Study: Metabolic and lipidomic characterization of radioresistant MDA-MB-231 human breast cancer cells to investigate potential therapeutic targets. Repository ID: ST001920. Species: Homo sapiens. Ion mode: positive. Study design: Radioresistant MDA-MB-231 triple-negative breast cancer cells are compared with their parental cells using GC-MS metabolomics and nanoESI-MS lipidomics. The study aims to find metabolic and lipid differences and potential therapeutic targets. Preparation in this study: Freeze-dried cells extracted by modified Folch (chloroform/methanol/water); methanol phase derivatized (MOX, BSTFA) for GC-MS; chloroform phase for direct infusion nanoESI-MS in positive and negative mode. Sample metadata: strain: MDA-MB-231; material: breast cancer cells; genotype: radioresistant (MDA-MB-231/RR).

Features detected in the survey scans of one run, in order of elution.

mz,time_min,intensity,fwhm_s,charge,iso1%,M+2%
668.1,0.15,1.9e4,1,-,-,-
1194.8,0.15,1.9e4,1,-,-,-
599.1,0.15,2.2e4,2,-,-,-
1054.2,0.15,1.9e4,2,-,-,-
818.6,0.16,3.4e4,2,-,-,-
790.9,0.16,2.3e4,3,-,-,-
824.9,0.16,2.3e4,17,-,-,-
596.5,0.16,2.3e4,7,-,-,-
641.4,0.16,2.0e4,9,-,-,-
1036.9,0.16,2.0e4,2,-,-,-
811.6,0.16,1.9e4,7,-,-,-
798.2,0.16,1.9e4,5,-,-,-
579.1,0.16,3.3e4,2,-,-,-
759.8,0.16,2.3e4,1,-,-,-
692.8,0.16,2.3e4,2,-,-,-
615.3,0.16,2.1e4,3,-,-,-
641.1,0.16,2.0e4,7,-,-,-
480.7,0.16,2.0e4,2,-,-,-
578.8,0.16,3.6e4,7,-,-,-
768.6,0.16,3.6e4,1,1,57,-
705.6,0.16,2.4e4,4,-,-,-
772.6,0.16,2.2e4,10,-,-,-
630.9,0.16,2.2e4,3,-,-,-
687.6,0.16,1.9e4,4,1,70,-
1157.7,0.16,1.8e4,1,-,-,-
532.1,0.16,3.4e4,6,-,-,-
732.1,0.16,2.5e4,2,-,-,-
778.2,0.16,2.1e4,3,-,-,-
1169.6,0.16,2.0e4,6,-,-,-
684.1,0.16,2.0e4,7,-,-,-
1019.3,0.16,1.9e4,1,-,-,-
797.7,0.16,2.4e4,11,-,-,-
812.3,0.16,2.3e4,4,-,-,-
1033.1,0.16,2.2e4,1,-,-,-
703.9,0.16,2.0e4,4,-,-,-
750.4,0.16,1.9e4,7,-,-,-
793.2,0.16,1.9e4,5,-,-,-
578.1,0.17,2.6e4,2,-,-,-
584.9,0.17,2.2e4,1,-,-,-
640.2,0.17,2.0e4,1,-,-,-
1087.7,0.17,2.0e4,3,-,-,-
797.8,0.17,2.0e4,4,-,-,-
792.3,0.17,1.9e4,4,-,-,-
897.0,0.17,1.8e4,3,-,-,-
748.4,0.17,2.6e4,3,-,-,-
577.8,0.17,2.5e4,5,-,-,-
792.5,0.17,2.1e4,3,-,-,-
579.4,0.17,2.1e4,3,-,-,-
848.6,0.17,1.9e4,4,-,-,-
811.5,0.17,1.9e4,2,-,-,-
1056.6,0.17,1.8e4,2,-,-,-
808.5,0.17,3.2e4,4,-,-,-
504.6,0.17,2.6e4,8,-,-,-
809.0,0.17,2.0e4,2,-,-,-
781.8,0.17,1.9e4,2,-,-,-
731.7,0.17,1.9e4,5,-,-,-
533.1,0.17,2.1e4,5,-,-,-
1015.5,0.17,2.1e4,3,-,-,-
686.3,0.17,1.9e4,5,-,-,-
828.0,0.17,1.8e4,5,-,-,-
759.3,0.17,3.4e4,10,-,-,-
508.7,0.17,2.8e4,6,-,-,-
784.2,0.17,2.2e4,2,-,-,-
579.8,0.17,2.0e4,9,-,-,-
987.4,0.17,2.0e4,4,-,-,-
704.6,0.17,1.9e4,4,-,-,-
746.4,0.18,3.4e4,1,-,-,-
608.6,0.18,3.1e4,7,-,-,-
805.5,0.18,2.5e4,5,-,-,-
577.4,0.18,2.2e4,3,-,-,-
834.7,0.18,2.2e4,5,-,-,-
827.0,0.18,2.0e4,4,-,-,-
926.6,0.18,1.9e4,3,-,-,-
680.0,0.18,1.9e4,4,-,-,-
985.3,0.18,3.1e4,4,-,-,-
895.8,0.18,2.8e4,2,-,-,-
815.7,0.18,2.7e4,9,-,-,-
594.0,0.18,2.6e4,10,-,-,-
822.0,0.18,2.2e4,2,-,-,-
508.8,0.18,2.6e4,3,-,-,-
1033.8,0.18,2.2e4,5,-,-,-
796.9,0.18,2.1e4,4,-,-,-
1035.8,0.18,2.9e4,6,-,-,-
1015.1,0.18,2.5e4,2,-,-,-
833.3,0.18,2.5e4,6,1,82,-
1034.6,0.18,2.3e4,3,-,-,-
625.4,0.18,1.9e4,2,-,-,-
824.7,0.18,1.8e4,4,-,-,-
833.6,0.19,3.0e4,4,-,-,-
579.7,0.19,2.6e4,7,-,-,-
790.7,0.19,2.3e4,2,-,-,-
730.5,0.19,2.1e4,3,-,-,-
1026.5,0.19,2.1e4,3,-,-,-
735.5,0.19,1.9e4,6,-,-,-
752.4,0.19,1.8e4,8,-,-,-
721.4,0.19,2.9e4,6,1,53,-
1168.4,0.19,2.7e4,1,-,-,-
626.7,0.19,2.6e4,9,-,-,-
744.4,0.19,2.5e4,5,-,-,-
822.8,0.19,2.4e4,11,-,-,-
638.9,0.19,2.1e4,5,-,-,-
626.3,0.19,1.9e4,3,-,-,-
586.1,0.19,1.9e4,2,-,-,-
581.0,0.19,1.8e4,4,-,-,-
610.7,0.19,3.6e4,13,-,-,-
628.9,0.19,2.5e4,3,-,-,-
768.3,0.19,2.5e4,5,-,-,-
810.3,0.19,2.3e4,5,-,-,-
1042.6,0.19,2.0e4,6,-,-,-
1055.2,0.19,1.8e4,3,-,-,-
822.6,0.19,2.6e4,3,1,82,-
986.2,0.19,2.5e4,4,-,-,-
797.4,0.19,2.3e4,9,-,-,-
613.1,0.19,2.2e4,6,-,-,-
763.5,0.19,2.0e4,7,-,-,-
826.4,0.19,2.2e4,2,-,-,-
575.6,0.19,2.1e4,3,-,-,-
586.2,0.19,1.9e4,6,-,-,-
608.9,0.20,3.5e4,9,-,-,-
775.2,0.20,2.8e4,2,-,-,-
772.5,0.20,2.1e4,8,-,-,-
778.9,0.20,2.0e4,2,-,-,-
623.2,0.20,1.9e4,4,-,-,-
763.7,0.20,1.9e4,12,-,-,-
1038.3,0.20,1.8e4,2,-,-,-
806.4,0.20,2.9e4,5,1,48,-
825.1,0.20,2.5e4,3,-,-,-
1037.7,0.20,2.0e4,1,-,-,-
578.1,0.20,2.8e4,1,-,-,-
616.3,0.20,2.1e4,2,-,-,-
600.9,0.20,1.8e4,1,-,-,-
622.5,0.20,1.8e4,5,-,-,-
776.7,0.20,3.0e4,1,-,-,-
830.7,0.20,2.2e4,12,-,-,-
769.5,0.20,2.2e4,6,-,-,-
1026.7,0.20,1.9e4,1,-,-,-
593.0,0.21,3.3e4,7,-,-,-
810.5,0.21,2.6e4,6,-,-,-
577.6,0.21,2.2e4,3,-,-,-
792.2,0.21,1.9e4,8,-,-,-
924.4,0.21,1.9e4,3,-,-,-
625.1,0.21,2.3e4,3,-,-,-
611.8,0.21,2.0e4,1,-,-,-
591.9,0.21,2.3e4,11,-,-,-
749.6,0.21,1.8e4,3,-,-,-
593.1,0.21,3.0e4,5,-,-,-
814.7,0.21,3.0e4,6,-,-,-
704.4,0.21,2.4e4,7,-,-,-
576.6,0.22,2.7e4,11,-,-,-
1034.2,0.22,2.4e4,6,-,-,-
585.1,0.22,2.3e4,11,-,-,-
828.3,0.22,2.1e4,1,-,-,-
895.1,0.22,2.0e4,5,-,-,-
1168.8,0.22,1.9e4,2,-,-,-
825.6,0.22,1.8e4,2,-,-,-
1035.1,0.22,3.5e4,6,-,-,-
808.4,0.22,2.6e4,2,-,-,-
1015.4,0.22,2.2e4,4,-,-,-
750.3,0.22,2.1e4,7,-,-,-
580.1,0.22,1.9e4,2,-,-,-
640.6,0.22,1.8e4,3,-,-,-
592.8,0.22,3.3e4,10,-,-,-
985.4,0.22,3.0e4,5,-,-,-
799.3,0.22,2.6e4,4,-,-,-
823.3,0.22,2.5e4,2,-,-,-
812.3,0.22,2.0e4,2,-,-,-
1040.5,0.22,1.9e4,5,-,-,-
844.3,0.22,1.9e4,5,-,-,-
794.3,0.22,1.8e4,2,-,-,-
704.2,0.22,1.8e4,3,-,-,-
1036.7,0.22,2.7e4,2,-,-,-
721.3,0.22,2.6e4,7,-,-,-
1056.3,0.22,2.2e4,5,-,-,-
623.9,0.22,2.1e4,5,-,-,-
628.9,0.22,2.0e4,1,-,-,-
832.2,0.22,2.6e4,9,-,-,-
774.7,0.22,2.6e4,3,-,-,-
764.4,0.22,2.2e4,4,-,-,-
821.8,0.22,2.1e4,8,-,-,-
721.6,0.22,2.0e4,2,-,-,-
813.0,0.22,1.9e4,1,-,-,-
804.9,0.23,3.2e4,6,-,-,-
762.7,0.23,3.2e4,2,-,-,-
706.6,0.23,2.7e4,6,-,-,-
578.1,0.23,2.6e4,2,-,-,-
748.5,0.23,2.4e4,5,-,-,-
585.5,0.23,2.2e4,3,-,-,-
826.0,0.23,2.0e4,6,-,-,-
1026.4,0.23,1.9e4,2,-,-,-
1026.1,0.23,1.8e4,5,-,-,-
522.8,0.23,2.2e4,4,-,-,-
639.5,0.23,2.1e4,6,-,-,-
600.1,0.23,2.0e4,1,-,-,-
590.1,0.23,2.0e4,1,-,-,-
773.7,0.23,1.8e4,3,-,-,-
718.6,0.23,2.6e4,5,-,-,-
825.1,0.23,2.4e4,8,-,-,-
606.0,0.23,1.9e4,1,-,-,-
1033.2,0.23,1.9e4,7,-,-,-
609.8,0.23,3.2e4,9,-,-,-
810.5,0.23,2.8e4,9,-,-,-
744.5,0.23,2.6e4,4,1,59,-
590.7,0.23,2.2e4,11,-,-,-
622.7,0.23,2.1e4,1,-,-,-
734.1,0.23,2.1e4,1,-,-,-
617.0,0.23,1.8e4,4,-,-,-
821.1,0.23,2.8e4,8,1,69,-
796.3,0.23,2.6e4,6,-,-,-
606.7,0.23,2.2e4,5,-,-,-
878.5,0.23,1.8e4,1,-,-,-
834.0,0.23,1.8e4,2,-,-,-
985.3,0.24,2.5e4,1,-,-,-
591.2,0.24,2.3e4,9,-,-,-
685.1,0.24,2.1e4,6,-,-,-
765.4,0.24,2.0e4,1,-,-,-
768.4,0.24,2.9e4,9,1,60,-
640.9,0.24,2.3e4,8,-,-,-
564.2,0.24,2.1e4,13,-,-,-
642.1,0.24,1.9e4,14,-,-,-
703.4,0.24,2.3e4,6,-,-,-
1034.6,0.24,2.1e4,2,-,-,-
975.6,0.24,1.9e4,1,-,-,-
565.1,0.24,1.8e4,3,-,-,-
734.4,0.25,2.9e4,6,-,-,-
1169.9,0.25,2.7e4,1,-,-,-
783.9,0.25,2.2e4,3,-,-,-
640.2,0.25,2.2e4,6,-,-,-
782.9,0.25,2.2e4,2,-,-,-
591.1,0.25,2.1e4,10,-,-,-
1040.9,0.25,1.9e4,5,1,93,-
807.0,0.25,1.8e4,1,-,-,-
985.3,0.25,2.5e4,12,-,-,-
612.9,0.25,2.4e4,8,-,-,-
831.9,0.25,2.2e4,4,-,-,-
794.3,0.25,2.1e4,7,-,-,-
1026.9,0.25,2.0e4,3,-,-,-
758.0,0.25,3.0e4,1,-,-,-
611.4,0.25,2.7e4,6,-,-,-
895.2,0.25,2.6e4,6,-,-,-
823.0,0.25,2.3e4,4,-,-,-
1037.3,0.25,2.3e4,8,-,-,-
719.5,0.25,2.3e4,1,-,-,-
794.6,0.25,2.0e4,5,-,-,-
791.2,0.25,1.9e4,8,-,-,-
798.7,0.25,3.0e4,5,-,-,-
1014.5,0.25,2.6e4,3,-,-,-
783.5,0.25,2.2e4,3,-,-,-
627.5,0.25,2.2e4,7,-,-,-
613.4,0.25,2.1e4,1,-,-,-
622.6,0.25,2.1e4,4,-,-,-
830.7,0.25,1.9e4,8,-,-,-
1169.2,0.25,1.9e4,1,-,-,-
1034.0,0.25,1.9e4,4,-,-,-
895.9,0.25,2.8e4,5,-,-,-
733.9,0.25,2.5e4,4,-,-,-
606.8,0.25,1.8e4,2,-,-,-
578.1,0.26,2.9e4,9,-,-,-
817.7,0.26,2.8e4,5,-,-,-
562.8,0.26,2.6e4,2,-,-,-
719.8,0.26,1.9e4,3,-,-,-
782.5,0.26,3.2e4,9,-,-,-
833.0,0.26,2.8e4,3,-,-,-
1168.4,0.26,1.9e4,5,-,-,-
598.8,0.26,1.8e4,8,-,-,-
624.6,0.26,2.3e4,8,-,-,-
775.0,0.26,2.0e4,1,-,-,-
825.8,0.26,1.9e4,4,-,-,-
720.6,0.26,3.5e4,1,-,-,-
611.9,0.26,3.1e4,2,-,-,-
718.3,0.26,2.5e4,4,-,-,-
792.4,0.26,2.1e4,11,-,-,-
835.1,0.26,2.0e4,5,-,-,-
522.2,0.26,2.0e4,15,-,-,-
776.3,0.26,2.0e4,8,-,-,-
640.4,0.26,1.9e4,1,-,-,-
614.4,0.26,1.9e4,4,-,-,-
1035.2,0.26,2.9e4,6,-,-,-
594.1,0.26,2.7e4,11,-,-,-
592.2,0.26,2.7e4,6,-,-,-
795.7,0.26,2.3e4,3,-,-,-
831.5,0.26,1.9e4,2,-,-,-
1038.9,0.27,3.0e4,3,-,-,-
504.6,0.27,2.2e4,8,-,-,-
778.1,0.27,2.1e4,5,-,-,-
616.0,0.27,2.0e4,7,-,-,-
1015.5,0.27,1.9e4,1,-,-,-
625.9,0.27,2.1e4,10,-,-,-
816.9,0.27,3.2e4,10,-,-,-
897.2,0.27,2.2e4,1,-,-,-
790.8,0.27,2.0e4,3,-,-,-
813.3,0.27,1.9e4,8,-,-,-
584.9,0.27,1.9e4,3,-,-,-
818.4,0.27,3.4e4,3,-,-,-
895.6,0.27,3.0e4,16,-,-,-
811.6,0.27,2.4e4,7,-,-,-
631.0,0.27,2.2e4,7,1,64,-
685.0,0.27,2.1e4,8,-,-,-
835.9,0.27,2.1e4,4,-,-,-
1008.5,0.27,2.0e4,2,-,-,-
686.8,0.27,1.9e4,7,-,-,-
590.8,0.27,1.8e4,1,-,-,-
480.6,0.27,1.8e4,4,-,-,-
820.3,0.27,3.5e4,5,1,56,-
984.8,0.27,2.6e4,4,1,92,-
822.7,0.27,2.4e4,6,-,-,-
575.8,0.27,2.1e4,5,-,-,-
836.5,0.27,2.1e4,9,-,-,-
783.7,0.27,2.1e4,2,-,-,-
686.1,0.27,2.0e4,7,-,-,-
1014.8,0.27,1.8e4,1,-,-,-
508.6,0.28,2.9e4,3,-,-,-
783.6,0.28,2.2e4,3,-,-,-
766.4,0.28,2.1e4,4,-,-,-
805.9,0.28,1.9e4,3,-,-,-
1034.4,0.28,1.9e4,2,-,-,-
1043.7,0.28,1.9e4,2,-,-,-
591.8,0.28,1.9e4,9,-,-,-
831.2,0.28,1.9e4,2,-,-,-
769.6,0.28,1.8e4,1,-,-,-
747.4,0.28,2.8e4,8,-,-,-
1059.4,0.28,2.1e4,6,1,64,-
805.8,0.28,2.0e4,5,-,-,-
597.0,0.28,1.9e4,4,-,-,-
769.2,0.28,1.9e4,8,1,73,-
481.4,0.28,1.8e4,2,-,-,-
687.2,0.28,2.1e4,2,-,-,-
808.5,0.28,3.4e4,6,1,57,-
579.2,0.28,3.1e4,2,-,-,-
1043.2,0.28,2.5e4,3,-,-,-
822.8,0.28,2.3e4,12,-,-,-
796.0,0.28,2.1e4,6,-,-,-
564.3,0.28,1.9e4,4,-,-,-
640.4,0.28,1.9e4,4,-,-,-
820.5,0.29,3.2e4,3,-,-,-
703.5,0.29,2.7e4,8,-,-,-
1042.3,0.29,2.0e4,4,-,-,-
797.9,0.29,2.0e4,3,-,-,-
828.4,0.29,1.9e4,1,1,82,-
1034.8,0.29,2.3e4,3,-,-,-
684.0,0.29,2.0e4,5,-,-,-
1041.7,0.29,1.9e4,2,-,-,-
1013.8,0.29,3.4e4,3,-,-,-
817.2,0.29,3.2e4,16,-,-,-
720.8,0.29,2.7e4,3,-,-,-
772.7,0.29,2.3e4,3,-,-,-
806.7,0.29,2.3e4,6,-,-,-
614.2,0.29,2.1e4,7,-,-,-
748.5,0.29,2.4e4,6,-,-,-
577.2,0.29,2.2e4,4,-,-,-
812.4,0.29,1.9e4,6,-,-,-
814.7,0.29,2.5e4,3,-,-,-
593.2,0.29,2.5e4,1,-,-,-
523.0,0.29,2.3e4,3,-,-,-
563.1,0.30,3.5e4,6,1,58,-
610.5,0.30,3.5e4,20,-,-,-
894.7,0.30,2.0e4,5,-,-,-
746.5,0.30,3.4e4,3,-,-,-
808.6,0.30,2.7e4,7,-,-,-
625.1,0.30,2.5e4,7,1,64,-
1080.7,0.30,2.5e4,1,-,-,-
764.5,0.30,1.9e4,2,-,-,-
639.8,0.30,1.9e4,3,-,-,-
531.8,0.30,1.9e4,2,-,-,-
752.5,0.30,1.9e4,3,-,-,-
777.1,0.30,1.9e4,7,-,-,-
533.2,0.30,1.8e4,2,-,-,-
759.5,0.30,3.4e4,9,-,-,-
593.0,0.30,3.3e4,9,-,-,-
641.1,0.30,2.4e4,9,-,-,-
770.3,0.30,2.2e4,1,-,-,-
521.9,0.30,1.9e4,2,-,-,-
1015.7,0.30,1.9e4,1,-,-,-
759.6,0.30,3.4e4,4,-,-,-
595.3,0.30,3.0e4,2,-,-,-
1156.5,0.30,2.0e4,1,-,-,-
622.9,0.31,2.2e4,9,-,-,-
1019.4,0.31,2.0e4,2,-,-,-
833.0,0.31,2.9e4,3,1,83,-
590.6,0.31,2.4e4,6,-,-,-
579.9,0.31,2.0e4,7,1,59,-
775.7,0.31,1.9e4,7,-,-,-
730.4,0.31,1.9e4,6,-,-,-
614.0,0.31,1.8e4,8,-,-,-
643.1,0.31,1.8e4,4,-,-,-
903.7,0.31,1.8e4,2,-,-,-
784.8,0.31,3.4e4,16,-,-,-
833.3,0.31,2.8e4,10,-,-,-
592.5,0.31,2.7e4,4,-,-,-
721.3,0.31,2.6e4,5,-,-,-
625.4,0.31,2.2e4,1,-,-,-
813.3,0.31,1.9e4,5,-,-,-
774.8,0.31,2.9e4,14,1,62,-
1010.0,0.31,2.9e4,3,-,-,-
816.6,0.31,2.9e4,9,-,-,-
1039.1,0.31,2.5e4,7,-,-,-
752.4,0.31,2.1e4,4,-,-,-
1169.3,0.31,1.9e4,4,1,79,-
823.3,0.31,1.8e4,2,-,-,-
799.1,0.31,2.8e4,5,-,-,-
704.5,0.31,2.4e4,9,-,-,-
